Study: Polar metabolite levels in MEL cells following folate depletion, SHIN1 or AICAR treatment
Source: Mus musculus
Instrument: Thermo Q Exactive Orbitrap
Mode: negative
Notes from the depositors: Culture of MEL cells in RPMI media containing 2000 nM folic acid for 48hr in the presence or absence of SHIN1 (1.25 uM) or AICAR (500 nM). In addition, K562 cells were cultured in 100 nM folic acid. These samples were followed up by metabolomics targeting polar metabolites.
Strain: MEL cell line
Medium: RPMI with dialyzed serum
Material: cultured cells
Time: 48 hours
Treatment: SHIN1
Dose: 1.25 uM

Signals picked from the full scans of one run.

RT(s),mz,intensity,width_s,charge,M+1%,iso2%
539,320.062,8.7e4,14,-,-,-
539,193.035,8.3e4,11,-,-,-
539,276.072,8.0e4,27,-,-,-
539,78.959,7.3e4,11,-,-,-
539,301.020,7.1e4,18,-,-,-
539,664.117,6.4e4,9,-,-,-
539,348.074,6.1e4,14,-,-,-
541,365.053,6.9e5,14,1,13,-
541,228.998,6.4e5,14,-,-,-
541,307.047,5.5e5,25,-,-,-
541,92.047,4.4e5,16,-,-,-
541,378.097,3.4e5,14,1,19,-
541,330.027,3.3e5,9,1,28,-
541,269.014,3.1e5,16,-,-,-
541,352.093,2.7e5,14,-,-,-
541,347.043,2.7e5,16,-,-,-
541,118.998,1.9e5,39,-,-,-
541,275.088,1.5e5,18,-,-,-
541,130.087,1.4e5,41,-,-,-
541,191.036,1.3e5,14,-,-,-
541,346.991,1.1e5,9,-,-,-
541,116.959,9.0e4,32,-,-,-
541,347.073,8.8e4,16,-,-,-
541,268.017,8.4e4,9,-,-,-
541,199.025,8.2e4,30,-,-,-
541,158.009,8.1e4,36,-,-,-
541,332.074,6.3e4,9,-,-,-
541,145.050,6.2e4,18,-,-,-
541,144.066,6.1e4,16,-,-,-
544,300.016,5.8e5,14,-,-,-
544,262.056,3.8e5,16,-,-,-
544,352.057,3.6e5,18,-,-,-
544,381.084,3.2e5,14,-,-,-
544,351.038,2.8e5,18,-,-,-
544,352.069,2.7e5,20,-,-,-
544,177.040,2.3e5,16,-,-,-
544,287.040,2.3e5,23,-,-,-
544,367.069,2.2e5,23,-,-,-
544,96.977,2.0e5,43,-,-,-
544,364.056,1.8e5,16,-,-,-
544,334.058,1.7e5,27,-,-,-
544,299.020,1.7e5,14,-,-,-
544,395.063,1.3e5,11,-,-,-
544,127.999,1.1e5,39,-,-,-
544,382.079,1.1e5,11,-,-,-
544,334.991,9.9e4,14,-,-,-
544,284.041,9.3e4,11,-,-,-
544,102.056,9.2e4,27,-,-,-
544,277.056,9.1e4,30,-,-,-
544,350.041,8.7e4,9,-,-,-
544,101.035,8.3e4,9,-,-,-
544,238.007,8.1e4,18,-,-,-
544,117.030,7.5e4,9,-,-,-
544,98.001,7.1e4,16,-,-,-
544,322.030,6.0e4,9,-,-,-
546,101.024,8.5e5,43,-,-,-
546,351.074,7.1e5,14,-,-,-
546,113.024,7.0e5,32,-,-,-
546,179.056,6.1e5,30,-,-,-
546,331.071,5.0e5,34,-,-,-
546,305.051,4.1e5,14,-,-,-
546,293.032,3.3e5,32,-,-,-
546,223.045,3.1e5,14,-,-,-
546,119.035,2.8e5,36,-,-,-
546,235.045,2.6e5,27,-,-,-
546,192.051,2.4e5,14,-,-,-
546,377.072,2.2e5,14,-,-,-
546,419.065,2.0e5,14,-,-,-
546,265.056,2.0e5,14,-,-,-
546,103.999,1.7e5,32,-,-,-
546,335.061,1.5e5,14,-,-,-
546,171.041,1.4e5,18,-,-,-
546,245.040,1.4e5,11,-,-,-
546,320.030,1.3e5,11,-,-,-
546,283.029,1.3e5,18,-,-,-
546,367.032,1.2e5,11,-,-,-
546,317.062,1.1e5,16,-,-,-
546,135.971,1.1e5,30,-,-,-
546,191.068,1.0e5,14,-,-,-
546,295.041,9.9e4,11,-,-,-
546,397.079,9.7e4,11,-,-,-
546,163.061,8.4e4,11,-,-,-
546,127.040,6.4e4,16,-,-,-
546,409.079,6.1e4,9,-,-,-
548,288.035,9.0e5,14,-,-,-
548,318.046,7.1e5,9,-,-,-
548,321.027,6.2e5,14,-,-,-
548,161.045,5.8e5,32,-,-,-
548,289.056,4.8e5,14,-,-,-
548,435.078,4.7e5,18,1,16,-
548,207.002,4.0e5,9,-,-,-
548,487.083,2.6e5,11,1,18,-
548,349.088,2.1e5,11,-,-,-
548,316.980,2.1e5,16,-,-,-
548,379.069,1.9e5,16,-,-,-
548,389.053,1.8e5,14,-,-,-
548,124.988,1.6e5,34,-,-,-
548,235.057,1.5e5,14,-,-,-
548,379.032,1.5e5,14,-,-,-
548,303.035,1.5e5,16,-,-,-
548,383.046,1.5e5,16,-,-,-
548,263.040,1.3e5,25,-,-,-
548,204.999,1.3e5,46,-,-,-
548,336.074,1.2e5,14,-,-,-
548,321.063,1.1e5,25,-,-,-
548,243.027,1.1e5,11,-,-,-
548,164.056,1.1e5,34,-,-,-
548,99.020,1.1e5,9,-,-,-
548,330.046,9.1e4,11,-,-,-
548,349.022,8.6e4,11,-,-,-
548,462.105,8.5e4,14,-,-,-
548,401.056,8.5e4,9,-,-,-
548,149.009,8.3e4,18,-,-,-
548,216.051,7.4e4,14,-,-,-
548,174.988,6.8e4,11,-,-,-
548,287.051,6.8e4,16,-,-,-
548,154.947,6.8e4,14,-,-,-
548,258.061,6.5e4,30,-,-,-
548,231.014,6.3e4,16,-,-,-
550,245.030,6.1e5,18,-,-,-
550,130.998,5.9e5,34,-,-,-
550,203.019,4.3e5,14,-,-,-
550,199.036,3.5e5,16,-,-,-
550,274.020,3.1e5,14,-,-,-
550,205.035,2.7e5,11,-,-,-
550,349.058,2.1e5,30,-,-,-
550,288.072,1.9e5,23,-,-,-
550,396.078,1.8e5,14,-,-,-
550,353.071,1.8e5,18,-,-,-
550,302.051,1.8e5,16,-,-,-
550,172.025,1.8e5,14,-,-,-
550,246.061,1.7e5,11,-,-,-
550,377.046,1.7e5,9,-,-,-
550,353.036,1.5e5,36,-,-,-
550,334.078,1.3e5,14,-,-,-
550,321.046,1.2e5,25,-,-,-
550,333.046,1.2e5,16,-,-,-
550,272.041,1.2e5,14,-,-,-
550,111.020,1.1e5,25,-,-,-
550,362.072,1.1e5,16,-,-,-
550,316.067,1.1e5,16,-,-,-
550,363.056,1.0e5,14,-,-,-
550,249.061,1.0e5,16,-,-,-
550,295.048,1.0e5,16,-,-,-
550,329.051,9.5e4,9,-,-,-
550,112.004,9.4e4,32,-,-,-
550,184.025,8.6e4,21,-,-,-
550,227.030,8.6e4,9,-,-,-
550,270.025,8.0e4,23,-,-,-
550,231.098,7.9e4,9,-,-,-
550,139.015,7.2e4,11,-,-,-
550,155.046,6.4e4,14,-,-,-
550,198.040,6.0e4,14,-,-,-
553,346.055,8.7e5,14,1,12,-
553,168.043,2.6e5,14,-,-,-
553,250.056,2.4e5,14,-,-,-
553,212.020,1.5e5,14,-,-,-
553,188.020,1.5e5,27,-,-,-
553,289.067,1.5e5,14,-,-,-
553,148.033,1.0e5,34,-,-,-
553,198.954,9.9e4,16,-,-,-
553,244.046,7.3e4,11,-,-,-
555,165.019,7.2e5,18,-,-,-
555,277.037,4.3e5,23,-,-,-
555,121.029,2.4e5,18,-,-,-
555,145.067,2.4e5,9,-,-,-
555,339.057,1.5e5,21,-,-,-
555,151.999,1.3e5,11,-,-,-
555,185.041,1.2e5,9,-,-,-
555,319.078,1.1e5,16,-,-,-
555,194.009,1.1e5,11,-,-,-
555,336.057,9.7e4,11,-,-,-
555,405.067,7.3e4,14,-,-,-
555,228.051,6.1e4,14,-,-,-
557,337.041,7.4e5,11,1,16,-
557,317.032,6.8e5,50,-,-,-
557,311.061,4.7e5,11,-,-,-
557,218.066,3.1e5,11,-,-,-
557,385.062,2.8e5,14,-,-,-
557,146.059,2.6e5,11,-,-,-
557,808.173,2.4e5,9,-,-,-
557,325.041,2.4e5,9,-,-,-
557,189.004,2.0e5,23,-,-,-
557,355.051,1.9e5,11,-,-,-
557,365.036,1.9e5,9,-,-,-
557,364.052,1.8e5,11,-,-,-
557,409.098,1.8e5,34,-,-,-
557,109.040,1.7e5,16,-,-,-
557,195.051,1.7e5,7,-,-,-
557,125.035,1.7e5,133,-,-,-
557,345.026,1.6e5,18,-,-,-
557,204.014,1.5e5,52,-,-,-
557,309.046,1.3e5,11,-,-,-
557,333.027,1.1e5,21,-,-,-
557,247.093,1.1e5,11,-,-,-
557,313.077,1.1e5,14,-,-,-
557,264.072,9.9e4,11,-,-,-
557,91.022,8.7e4,34,-,-,-
557,270.038,6.5e4,9,-,-,-
560,217.046,8.0e5,11,-,-,-
